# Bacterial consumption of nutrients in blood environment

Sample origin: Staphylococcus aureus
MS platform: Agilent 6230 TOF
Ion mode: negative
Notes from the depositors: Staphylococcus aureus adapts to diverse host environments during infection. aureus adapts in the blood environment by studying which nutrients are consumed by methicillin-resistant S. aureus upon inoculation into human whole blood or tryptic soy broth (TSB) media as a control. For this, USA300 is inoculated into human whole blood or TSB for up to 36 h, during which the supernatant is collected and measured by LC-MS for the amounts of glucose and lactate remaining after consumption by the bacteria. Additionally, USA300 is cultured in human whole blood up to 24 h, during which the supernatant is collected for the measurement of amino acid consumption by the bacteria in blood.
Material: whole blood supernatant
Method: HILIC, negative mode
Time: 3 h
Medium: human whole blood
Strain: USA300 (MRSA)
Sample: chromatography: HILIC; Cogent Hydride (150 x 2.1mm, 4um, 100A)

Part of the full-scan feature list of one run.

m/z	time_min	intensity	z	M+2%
213.019	13.83	8.7e3	-	-
150.948	13.83	6.3e3	-	-
416.904	13.85	7.1e3	-	-
178.843	13.85	6.3e3	-	-
346.901	13.85	6.3e3	-	-
424.893	13.85	6.1e3	-	-
192.938	13.86	2.6e4	1	-
334.926	13.86	1.2e4	-	-
135.971	13.86	1.1e4	-	-
216.945	13.86	8.5e3	-	-
524.840	13.86	6.9e3	-	-
476.856	13.88	6.2e3	-	-
194.965	13.90	1.9e4	-	-
508.862	13.90	7.5e3	-	-
296.955	13.90	6.9e3	-	-
192.970	13.91	1.7e4	-	-
266.937	13.91	1.1e4	-	-
186.970	13.93	7.3e3	-	-
550.846	13.93	7.1e3	-	-
416.897	13.93	6.5e3	-	-
959.993	13.95	7.6e3	-	-
116.927	13.95	6.6e3	-	-
1021.638	13.96	1.2e4	-	-
262.925	13.96	7.3e3	-	-
205.959	13.98	6.2e3	-	-
302.913	14.01	7.9e3	-	-
300.912	14.03	1.2e4	-	-
362.917	14.05	9.0e3	-	-
1065.926	14.05	8.5e3	1	-
460.873	14.05	6.2e3	-	-
262.922	14.06	7.2e3	-	-
198.967	14.08	7.7e3	-	-
283.005	14.10	1.3e4	-	-
368.897	14.10	8.1e3	-	-
300.915	14.11	1.2e4	-	-
235.950	14.13	8.1e3	-	-
324.917	14.13	6.7e3	-	-
334.922	14.15	1.0e4	-	-
1038.006	14.15	8.4e3	-	-
111.861	14.16	1.4e4	-	-
400.902	14.16	8.4e3	-	-
416.900	14.18	6.7e3	-	-
255.956	14.20	6.9e3	-	-
206.965	14.20	6.1e3	-	-
294.888	14.21	7.2e3	-	-
90.131	14.25	1.7e4	-	-
232.927	14.25	1.5e4	-	-
324.923	14.25	6.3e3	-	-
474.862	14.26	6.3e3	-	-
408.892	14.28	7.5e3	-	-
186.971	14.28	6.9e3	-	-
370.896	14.28	6.5e3	-	-
400.896	14.28	6.3e3	-	-
446.887	14.30	6.8e3	-	-
116.927	14.30	6.4e3	-	-
656.869	14.31	9.5e3	-	-
398.899	14.31	6.2e3	-	-
111.000	14.33	6.6e3	-	-
194.963	14.35	1.8e4	-	-
434.873	14.36	6.4e3	-	-
476.858	14.38	7.1e3	-	-
1022.583	14.40	1.1e4	-	-
408.896	14.41	8.3e3	-	-
368.897	14.41	7.4e3	-	-
262.922	14.41	6.6e3	-	-
374.903	14.41	6.4e3	-	-
234.914	14.43	7.1e3	-	-
656.879	14.45	1.1e4	-	-
186.968	14.45	6.3e3	-	-
232.924	14.46	1.7e4	-	-
258.923	14.46	8.1e3	-	-
466.875	14.46	6.8e3	-	-
250.958	14.48	8.1e3	-	-
326.908	14.49	6.9e3	-	-
86.989	14.51	6.6e3	-	-
90.132	14.54	1.7e4	-	-
284.929	14.56	6.5e3	-	-
258.927	14.56	6.3e3	-	-
446.896	14.59	7.6e3	-	-
116.927	14.59	7.5e3	-	-
420.893	14.59	6.3e3	-	-
281.005	14.59	6.1e3	-	-
181.975	14.63	7.2e3	-	-
326.910	14.63	6.7e3	-	-
234.911	14.63	6.7e3	-	-
1023.579	14.64	7.1e3	-	-
364.913	14.64	7.1e3	-	-
278.918	14.64	6.2e3	-	-
566.826	14.64	6.1e3	-	-
392.895	14.68	7.6e3	-	-
235.034	14.69	6.4e3	-	-
446.891	14.71	6.5e3	-	-
544.837	14.73	6.8e3	-	-
430.864	14.73	6.3e3	-	-
258.926	14.76	6.7e3	-	-
112.036	14.78	6.9e3	-	-
374.908	14.78	6.5e3	-	-
186.970	14.79	7.0e3	-	-
376.899	14.81	6.1e3	-	-
129.975	14.83	2.4e4	-	-
550.851	14.83	6.9e3	-	-
90.132	14.84	1.7e4	-	-
326.912	14.84	6.4e3	-	-
296.943	14.84	6.4e3	-	-
408.895	14.86	8.6e3	-	-
262.923	14.86	8.2e3	-	-
255.956	14.88	7.0e3	-	-
206.962	14.89	6.7e3	-	-
250.960	14.93	8.1e3	-	-
308.924	14.93	6.5e3	-	-
90.135	14.94	1.8e4	-	-
294.948	14.96	6.8e3	-	-
235.952	14.96	6.6e3	-	-
398.897	14.96	6.3e3	-	-
240.942	14.96	6.3e3	-	-
576.844	14.96	6.2e3	-	-
1038.000	14.98	9.9e3	-	-
388.884	14.98	8.2e3	-	-
150.947	14.99	6.6e3	-	-
274.946	15.01	8.8e3	-	-
175.967	15.01	7.7e3	-	-
94.011	15.01	6.9e3	-	-
410.890	15.03	7.4e3	-	-
1023.232	15.03	6.8e3	-	-
116.928	15.03	6.3e3	-	-
231.955	15.04	8.3e3	-	-
90.130	15.11	1.7e4	-	-
446.896	15.11	7.3e3	-	-
392.894	15.11	6.2e3	-	-
262.921	15.13	6.3e3	-	-
196.948	15.14	9.0e3	-	-
308.921	15.16	6.2e3	-	-
436.877	15.18	6.6e3	-	-
111.865	15.21	1.4e4	-	-
216.940	15.21	1.1e4	-	-
398.898	15.21	6.8e3	-	-
514.876	15.21	6.7e3	-	-
364.914	15.21	6.3e3	-	-
160.841	15.21	6.1e3	-	-
482.869	15.23	8.1e3	-	-
340.920	15.23	7.7e3	-	-
90.122	15.24	1.8e4	-	-
452.864	15.28	6.1e3	-	-
400.901	15.29	7.6e3	-	-
296.939	15.29	7.0e3	-	-
370.894	15.29	6.7e3	-	-
300.910	15.31	1.3e4	-	-
290.935	15.31	7.9e3	-	-
1035.786	15.33	7.2e3	-	-
222.943	15.33	6.3e3	-	-
90.132	15.34	1.7e4	-	-
446.890	15.34	7.0e3	-	-
156.963	15.34	6.3e3	-	-
137.004	15.36	9.9e3	-	-
544.839	15.36	7.6e3	-	-
181.975	15.38	6.5e3	-	-
194.961	15.41	1.7e4	-	-
137.003	15.41	9.3e3	-	-
550.849	15.41	6.9e3	-	-
157.008	15.43	1.8e4	-	-
266.936	15.43	6.3e3	-	-
514.869	15.46	6.1e3	-	-
111.866	15.48	1.3e4	-	-
1021.625	15.48	1.2e4	-	-
235.032	15.48	7.5e3	-	-
240.930	15.49	6.2e3	-	-
498.842	15.49	6.1e3	-	-
416.901	15.53	6.9e3	-	-
262.923	15.56	7.3e3	-	-
250.961	15.58	8.4e3	-	-
466.878	15.58	7.4e3	-	-
356.916	15.59	1.4e4	-	-
113.605	15.59	7.1e3	-	-
368.899	15.59	7.1e3	-	-
474.859	15.59	7.0e3	-	-
362.902	15.63	8.8e3	-	-
398.902	15.63	7.7e3	-	-
168.980	15.63	6.2e3	-	-
232.922	15.64	1.9e4	-	-
508.863	15.64	8.1e3	-	-
524.840	15.64	7.8e3	-	-
175.963	15.66	9.7e3	-	-
544.837	15.66	7.4e3	-	-
294.947	15.68	7.9e3	-	-
340.921	15.68	7.4e3	-	-
424.897	15.68	6.7e3	-	-
394.894	15.69	8.9e3	-	-
500.852	15.69	6.1e3	-	-
502.852	15.71	8.3e3	-	-
460.870	15.71	8.0e3	-	-
186.969	15.71	7.0e3	-	-
90.134	15.74	1.7e4	-	-
440.883	15.74	1.3e4	-	-
262.929	15.74	7.6e3	-	-
376.902	15.74	6.6e3	-	-
160.974	15.76	1.2e4	-	-
196.958	15.76	9.2e3	-	-
1038.000	15.78	9.8e3	-	-
476.856	15.78	8.3e3	-	-
398.900	15.78	8.2e3	-	-
407.900	15.78	7.5e3	-	-
326.908	15.78	7.2e3	-	-
482.865	15.79	8.3e3	-	-
532.831	15.79	6.2e3	-	-
414.883	15.81	1.2e4	-	-
316.931	15.81	1.2e4	-	-
294.889	15.81	8.8e3	-	-
374.903	15.81	7.0e3	-	-
528.846	15.81	6.1e3	-	-
346.903	15.83	7.7e3	-	-
434.870	15.83	7.0e3	-	-
464.846	15.83	6.8e3	-	-
488.875	15.84	6.6e3	-	-
522.832	15.84	6.3e3	-	-
63.984	15.86	1.2e4	-	-
209.968	15.88	1.7e4	-	-
274.947	15.88	1.1e4	-	-
312.911	15.88	7.4e3	-	-
206.959	15.89	7.8e3	-	-
452.865	15.89	6.1e3	-	-
1038.013	15.91	8.9e3	-	-
128.967	15.93	1.7e4	-	-
273.953	15.93	8.7e3	-	-
484.868	15.93	7.5e3	-	-
284.939	15.93	6.8e3	-	-
1035.808	15.93	6.5e3	-	-
412.896	15.93	6.4e3	-	-
231.955	15.94	9.1e3	-	-
236.946	15.94	6.8e3	-	-
234.918	15.96	6.7e3	-	-
300.912	15.98	1.3e4	-	-
216.937	15.98	1.2e4	-	-
430.865	15.98	9.2e3	-	-
240.930	15.98	8.9e3	-	-
283.001	15.98	6.3e3	-	-
368.894	15.99	9.2e3	-	-
346.906	15.99	8.8e3	-	-
322.920	15.99	8.3e3	-	-
428.893	15.99	7.4e3	-	-
212.956	16.01	1.0e4	-	-
255.955	16.03	1.5e4	-	-
205.959	16.03	8.8e3	-	-
524.835	16.03	7.0e3	-	-
354.917	16.04	6.6e3	-	-
168.980	16.06	7.6e3	-	-
482.858	16.08	7.2e3	-	-
289.943	16.09	8.3e3	-	-
400.902	16.09	6.5e3	-	-
484.875	16.11	7.2e3	-	-
354.921	16.13	6.6e3	-	-
312.908	16.14	6.6e3	-	-
313.928	16.14	6.3e3	-	-
1035.812	16.16	9.0e3	-	-
258.922	16.18	8.8e3	-	-
338.902	16.18	8.1e3	-	-
656.873	16.18	7.6e3	-	-
340.912	16.18	6.4e3	-	-
209.960	16.19	1.8e4	-	-
211.963	16.19	9.1e3	-	-
190.933	16.19	6.9e3	-	-
212.958	16.21	1.2e4	-	-
252.941	16.21	7.3e3	-	-
452.859	16.21	7.3e3	-	-
456.859	16.21	7.1e3	-	-
175.966	16.23	8.2e3	-	-
456.862	16.23	6.5e3	-	-
90.133	16.24	1.7e4	-	-
532.826	16.24	6.9e3	-	-
362.929	16.26	7.3e3	-	-
484.865	16.26	6.8e3	-	-
390.904	16.29	1.4e4	-	-
236.948	16.29	6.8e3	-	-
506.856	16.29	6.2e3	-	-
352.912	16.31	6.3e3	-	-
262.929	16.33	9.6e3	-	-
398.902	16.33	7.7e3	-	-
400.891	16.33	6.1e3	-	-
294.892	16.34	9.2e3	-	-
175.962	16.34	8.9e3	-	-
196.954	16.36	1.2e4	-	-
532.830	16.36	6.7e3	-	-
128.970	16.38	1.6e4	-	-
190.932	16.38	6.7e3	-	-
550.851	16.38	6.4e3	-	-
434.870	16.39	6.1e3	-	-
482.865	16.41	6.3e3	-	-
111.860	16.43	1.3e4	-	-
428.898	16.43	1.0e4	-	-
209.963	16.44	2.0e4	-	-
432.869	16.46	8.0e3	-	-
472.874	16.46	6.9e3	-	-
446.872	16.48	6.5e3	-	-
544.832	16.48	6.3e3	-	-
1022.572	16.49	9.1e3	-	-
90.130	16.51	1.7e4	-	-
209.958	16.51	1.5e4	-	-
281.937	16.51	9.3e3	-	-
1021.631	16.53	1.2e4	-	-
362.929	16.53	8.3e3	-	-
452.862	16.54	6.3e3	-	-
211.962	16.56	8.5e3	-	-
338.903	16.56	7.4e3	-	-
398.895	16.56	6.7e3	-	-
236.944	16.56	6.6e3	-	-
412.904	16.58	8.4e3	-	-
522.833	16.59	8.3e3	-	-
352.913	16.59	6.7e3	-	-
486.866	16.59	6.5e3	-	-
193.938	16.61	8.4e3	-	-
506.862	16.61	7.4e3	-	-
524.833	16.61	6.4e3	-	-
656.880	16.63	9.2e3	-	-
262.927	16.63	8.7e3	-	-
294.946	16.63	7.7e3	-	-
231.955	16.63	7.4e3	-	-
203.965	16.63	7.3e3	-	-
482.862	16.63	6.9e3	-	-
116.927	16.63	6.7e3	-	-
209.960	16.66	1.9e4	-	-
111.865	16.66	1.2e4	-	-
206.959	16.68	6.3e3	-	-
400.897	16.71	6.5e3	-	-
252.937	16.71	6.2e3	-	-
356.914	16.73	9.8e3	-	-
326.906	16.73	6.8e3	-	-
376.907	16.76	9.6e3	-	-
462.861	16.76	7.1e3	-	-
456.859	16.76	6.5e3	-	-
528.844	16.76	6.5e3	-	-
196.955	16.78	1.1e4	-	-
436.874	16.78	7.7e3	-	-
290.933	16.79	9.6e3	-	-
240.932	16.79	9.2e3	-	-
313.929	16.81	7.1e3	-	-
424.890	16.81	6.2e3	-	-
289.943	16.84	8.8e3	-	-
444.884	16.86	6.9e3	-	-
472.876	16.86	6.8e3	-	-
474.866	16.86	6.1e3	-	-
190.930	16.88	8.3e3	-	-
466.872	16.89	8.2e3	-	-
1021.628	16.91	1.1e4	-	-
211.961	16.91	9.0e3	-	-
446.878	16.93	6.4e3	-	-
196.953	16.94	1.2e4	-	-
472.883	16.94	8.4e3	-	-
250.963	16.96	1.2e4	-	-
358.987	16.96	7.0e3	-	-
284.945	16.96	6.4e3	-	-
338.901	17.01	7.3e3	-	-
452.853	17.01	6.8e3	-	-
1023.575	17.03	6.1e3	-	-
454.855	17.04	7.6e3	-	-
111.868	17.06	1.3e4	-	-
276.926	17.06	7.2e3	-	-
206.957	17.06	7.0e3	-	-
362.932	17.08	8.6e3	-	-
234.915	17.09	8.9e3	-	-
252.938	17.11	7.2e3	-	-
236.945	17.11	6.5e3	-	-
234.914	17.13	6.9e3	-	-
313.926	17.13	6.3e3	-	-
486.867	17.13	6.3e3	-	-
252.933	17.13	6.2e3	-	-
294.892	17.14	6.9e3	-	-
354.917	17.16	7.7e3	-	-
190.933	17.18	6.5e3	-	-
532.831	17.18	6.3e3	-	-
274.947	17.21	1.2e4	-	-
462.853	17.23	6.3e3	-	-
444.886	17.24	6.5e3	-	-
506.862	17.26	6.7e3	-	-
240.931	17.29	9.9e3	-	-
262.929	17.29	9.6e3	-	-
374.900	17.29	6.4e3	-	-
456.861	17.29	6.2e3	-	-
528.842	17.31	7.2e3	-	-
424.883	17.31	6.2e3	-	-
362.929	17.33	8.2e3	-	-
258.922	17.34	9.3e3	-	-
1022.531	17.34	8.6e3	-	-
276.924	17.34	7.0e3	-	-
236.944	17.34	6.2e3	-	-
175.967	17.36	7.6e3	-	-
484.867	17.36	6.9e3	-	-
544.836	17.36	6.8e3	-	-
454.856	17.38	6.5e3	-	-
424.891	17.38	6.1e3	-	-
1021.621	17.39	1.2e4	-	-
338.902	17.39	7.0e3	-	-
524.830	17.39	6.5e3	-	-
506.868	17.43	6.9e3	-	-
414.885	17.44	1.0e4	-	-
294.946	17.44	8.2e3	-	-
466.875	17.46	7.7e3	-	-
206.957	17.46	6.7e3	-	-
90.131	17.48	1.6e4	-	-
211.958	17.49	8.2e3	-	-
446.874	17.49	7.3e3	-	-
1022.562	17.51	8.9e3	-	-
